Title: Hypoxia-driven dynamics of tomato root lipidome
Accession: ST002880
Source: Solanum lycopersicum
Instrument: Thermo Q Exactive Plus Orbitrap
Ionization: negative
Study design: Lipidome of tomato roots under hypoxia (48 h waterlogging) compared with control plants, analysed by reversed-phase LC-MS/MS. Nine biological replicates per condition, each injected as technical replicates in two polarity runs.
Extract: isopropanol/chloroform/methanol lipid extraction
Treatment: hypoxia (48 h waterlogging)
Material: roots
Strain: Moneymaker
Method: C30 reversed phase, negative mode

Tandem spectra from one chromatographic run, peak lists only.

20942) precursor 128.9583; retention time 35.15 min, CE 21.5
Major (over 40%): m/z 85.0281 101.0234
Moderate (10 to 40%): m/z 61.9868 85.0040

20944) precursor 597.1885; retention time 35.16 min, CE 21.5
Major (over 40%): m/z 158.9745
Moderate (10 to 40%): m/z 100.9321 112.9844 115.9192
Minor (up to 10%): m/z 91.0209 208.0010 359.1739 383.4615 427.5255 533.2437

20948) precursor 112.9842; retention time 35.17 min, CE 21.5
Major (over 40%): m/z 68.9942
Minor (up to 10%): m/z 112.9842

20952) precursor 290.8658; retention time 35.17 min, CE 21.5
Major (over 40%): m/z 258.8757
Moderate (10 to 40%): m/z 164.8884
Minor (up to 10%): m/z 69.9570 69.9614

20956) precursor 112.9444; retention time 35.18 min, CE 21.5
Major (over 40%): m/z 68.9942

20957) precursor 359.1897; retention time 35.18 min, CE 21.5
Major (over 40%): m/z 70.0394 233.1659
Moderate (10 to 40%): m/z 83.0112 112.9844 120.0969 205.2106 284.0995 295.1822 314.1268 337.8189
Minor (up to 10%): m/z 52.0785 69.0170

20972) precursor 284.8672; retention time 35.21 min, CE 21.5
Major (over 40%): m/z 252.8768
Moderate (10 to 40%): m/z 158.8895
Minor (up to 10%): m/z 112.9842 284.8658

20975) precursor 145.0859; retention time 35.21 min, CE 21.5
Major (over 40%): m/z 83.0487 115.9193
Moderate (10 to 40%): m/z 99.0802 100.9323 101.0593 145.0859
Minor (up to 10%): m/z 99.9244 116.9191 116.9272 127.0391

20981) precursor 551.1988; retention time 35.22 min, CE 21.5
Major (over 40%): m/z 112.9842
Moderate (10 to 40%): m/z 68.9942

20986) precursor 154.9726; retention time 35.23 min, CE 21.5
Major (over 40%): m/z 112.9842
Moderate (10 to 40%): m/z 58.9900 60.9856 68.9942

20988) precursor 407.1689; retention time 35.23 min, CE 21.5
Major (over 40%): m/z 112.9842
Minor (up to 10%): m/z 68.9942

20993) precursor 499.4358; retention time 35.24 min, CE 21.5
Major (over 40%): m/z 499.4350
Minor (up to 10%): m/z 55.0210 59.9267 61.0818 88.0570 91.0208 112.9841 292.7922 407.3871

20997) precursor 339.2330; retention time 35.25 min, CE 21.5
Major (over 40%): m/z 339.2329
Minor (up to 10%): m/z 163.1114

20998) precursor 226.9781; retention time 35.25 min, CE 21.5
Major (over 40%): m/z 112.9842
Minor (up to 10%): m/z 68.9942

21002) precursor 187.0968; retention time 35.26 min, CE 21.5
Major (over 40%): m/z 125.0958 159.8928 187.0969
Moderate (10 to 40%): m/z 142.8970 143.8976 158.8921
Minor (up to 10%): m/z 51.8965 59.0120 99.9242 100.9325 115.9193 116.9272 125.0592 126.0989 129.0548 129.9355 143.0702 169.0860 175.9415

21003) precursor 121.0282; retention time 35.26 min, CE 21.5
Major (over 40%): m/z 121.0282
Moderate (10 to 40%): m/z 70.1014
Minor (up to 10%): m/z 75.3521

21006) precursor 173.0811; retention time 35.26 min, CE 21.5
Major (over 40%): m/z 111.0801 173.0810
Moderate (10 to 40%): m/z 70.0873 112.9841
Minor (up to 10%): m/z 57.0329 59.0122 76.9573 78.9530 127.1115 129.0546 129.0900 155.8860 156.8936

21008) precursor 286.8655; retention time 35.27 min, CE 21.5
Major (over 40%): m/z 254.8753
Moderate (10 to 40%): m/z 112.9844
Minor (up to 10%): m/z 61.9784 160.8873 163.0313 168.0873 178.1706

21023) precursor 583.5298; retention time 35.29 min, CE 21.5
Major (over 40%): m/z 583.5300
Minor (up to 10%): m/z 53.0217 91.0205 112.9839 115.9191 144.9223 275.6977 358.6827 491.4824 565.3079

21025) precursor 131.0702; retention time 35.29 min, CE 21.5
Major (over 40%): m/z 87.0437 131.0701
Moderate (10 to 40%): m/z 53.0710 85.0644 99.9238 113.9248

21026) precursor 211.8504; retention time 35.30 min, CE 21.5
Major (over 40%): m/z 179.8585 180.8584
Moderate (10 to 40%): m/z 211.8488
Minor (up to 10%): m/z 71.0859 71.0899 167.1068

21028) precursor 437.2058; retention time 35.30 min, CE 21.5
Major (over 40%): m/z 112.9842
Minor (up to 10%): m/z 68.9943

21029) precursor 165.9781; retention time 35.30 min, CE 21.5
Major (over 40%): m/z 165.9781
Minor (up to 10%): m/z 57.9743 134.0061

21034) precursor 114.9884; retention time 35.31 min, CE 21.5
Major (over 40%): m/z 68.9943
Moderate (10 to 40%): m/z 99.9243
Minor (up to 10%): m/z 71.0123 97.9296 114.9887

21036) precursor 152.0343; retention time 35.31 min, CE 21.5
Major (over 40%): m/z 68.9804 152.0343
Minor (up to 10%): m/z 68.9763 108.0444 122.0358

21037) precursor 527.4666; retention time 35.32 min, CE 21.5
Major (over 40%): m/z 527.4665
Minor (up to 10%): m/z 52.9888 91.0206 112.9844 199.8510 212.9107 240.2341 241.9136 435.4231 515.5040

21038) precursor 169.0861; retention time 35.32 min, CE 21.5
Major (over 40%): m/z 69.0790 69.0833 125.0959 169.0859
Moderate (10 to 40%): m/z 97.0643 125.0595
Minor (up to 10%): m/z 154.8332

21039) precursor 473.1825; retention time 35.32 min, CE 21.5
Major (over 40%): m/z 112.9842
Moderate (10 to 40%): m/z 70.0613 70.0656
Minor (up to 10%): m/z 68.9943 111.1479 354.4050 456.2414

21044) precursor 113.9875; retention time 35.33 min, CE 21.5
Major (over 40%): m/z 68.9942 69.9976
Moderate (10 to 40%): m/z 113.9876
Minor (up to 10%): m/z 57.0329 59.0487

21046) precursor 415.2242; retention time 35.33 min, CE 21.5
Major (over 40%): m/z 109.0971 112.9842 125.8560 175.9477 212.9100 213.9135 269.9746 287.1858 353.1613

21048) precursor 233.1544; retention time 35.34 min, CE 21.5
Major (over 40%): m/z 233.1521
Moderate (10 to 40%): m/z 138.9988 200.9393 201.9402
Minor (up to 10%): m/z 99.9241 101.9234 112.9842 118.9505 137.0034 144.9513 157.8847 158.8832 158.8923 158.9311 159.8929 159.9284 176.9429 188.9419 200.8664 201.8645 215.1566

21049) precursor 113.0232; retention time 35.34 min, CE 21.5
Major (over 40%): m/z 68.9943

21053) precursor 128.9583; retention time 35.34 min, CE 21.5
Major (over 40%): m/z 85.0279
Moderate (10 to 40%): m/z 61.9868

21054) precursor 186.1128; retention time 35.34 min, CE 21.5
Major (over 40%): m/z 125.0959 186.1127
Moderate (10 to 40%): m/z 142.8972 158.8919
Minor (up to 10%): m/z 73.0817 112.9842 113.0239 129.0557 130.0348 179.0103

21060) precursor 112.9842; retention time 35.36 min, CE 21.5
Major (over 40%): m/z 68.9942
Minor (up to 10%): m/z 112.9843

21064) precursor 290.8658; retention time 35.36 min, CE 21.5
Major (over 40%): m/z 258.8758
Moderate (10 to 40%): m/z 164.8878
Minor (up to 10%): m/z 290.8645

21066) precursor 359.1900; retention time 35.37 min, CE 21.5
Major (over 40%): m/z 112.9842 233.1653 295.1818
Moderate (10 to 40%): m/z 59.0607

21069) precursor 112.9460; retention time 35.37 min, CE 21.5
Major (over 40%): m/z 68.9942

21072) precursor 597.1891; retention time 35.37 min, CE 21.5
Major (over 40%): m/z 115.9193 158.9745
Moderate (10 to 40%): m/z 70.9391 100.9320 112.9842
Minor (up to 10%): m/z 255.9091

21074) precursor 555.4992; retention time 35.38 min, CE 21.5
Major (over 40%): m/z 555.4978
Minor (up to 10%): m/z 50.9278 71.0813 71.0868 71.0908 91.0203 93.0164 201.1111 201.1297 237.9122 463.4528 495.8700

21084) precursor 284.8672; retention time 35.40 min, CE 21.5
Major (over 40%): m/z 252.8771
Moderate (10 to 40%): m/z 158.8895
Minor (up to 10%): m/z 112.9841

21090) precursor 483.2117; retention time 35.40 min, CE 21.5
Major (over 40%): m/z 71.0861 112.9842 158.9742
Moderate (10 to 40%): m/z 71.0902 100.9319 115.9196 130.8826 133.9165 156.9957 309.9002 313.9040 467.3953

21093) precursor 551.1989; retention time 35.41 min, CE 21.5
Major (over 40%): m/z 112.9842
Moderate (10 to 40%): m/z 68.9942

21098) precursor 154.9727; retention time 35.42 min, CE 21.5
Major (over 40%): m/z 112.9842
Moderate (10 to 40%): m/z 58.9899 60.9856 68.9942

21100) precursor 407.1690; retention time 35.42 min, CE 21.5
Major (over 40%): m/z 112.9843
Minor (up to 10%): m/z 68.9943

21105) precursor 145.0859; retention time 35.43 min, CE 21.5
Major (over 40%): m/z 115.9194
Moderate (10 to 40%): m/z 83.0488 99.0800 100.9322 101.0594 145.0860
Minor (up to 10%): m/z 99.9247 101.9321 116.9193

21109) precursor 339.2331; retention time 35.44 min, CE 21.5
Major (over 40%): m/z 339.2329
Minor (up to 10%): m/z 163.1114

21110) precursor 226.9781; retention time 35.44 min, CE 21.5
Major (over 40%): m/z 112.9842
Minor (up to 10%): m/z 68.9942

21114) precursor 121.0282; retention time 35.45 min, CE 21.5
Major (over 40%): m/z 121.0281
Moderate (10 to 40%): m/z 70.1024
Minor (up to 10%): m/z 79.2119 86.5431 94.0284 97.2669 99.5018 112.7987

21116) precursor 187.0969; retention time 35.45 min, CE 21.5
Major (over 40%): m/z 125.0959 187.0969
Moderate (10 to 40%): m/z 142.8969 143.8977 158.8919 159.8928
Minor (up to 10%): m/z 59.0123 99.9243 115.9194 116.9271 126.0993 142.9433 143.0701 143.1070 175.9408

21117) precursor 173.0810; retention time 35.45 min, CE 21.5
Major (over 40%): m/z 111.0802 173.0810
Moderate (10 to 40%): m/z 70.0857 112.9843
Minor (up to 10%): m/z 57.0331 59.0122 67.0191 67.0965 76.9575 78.9529 97.0903 103.0200 127.1113 129.0547 129.0904 129.8776 155.0701 155.8876 156.8936
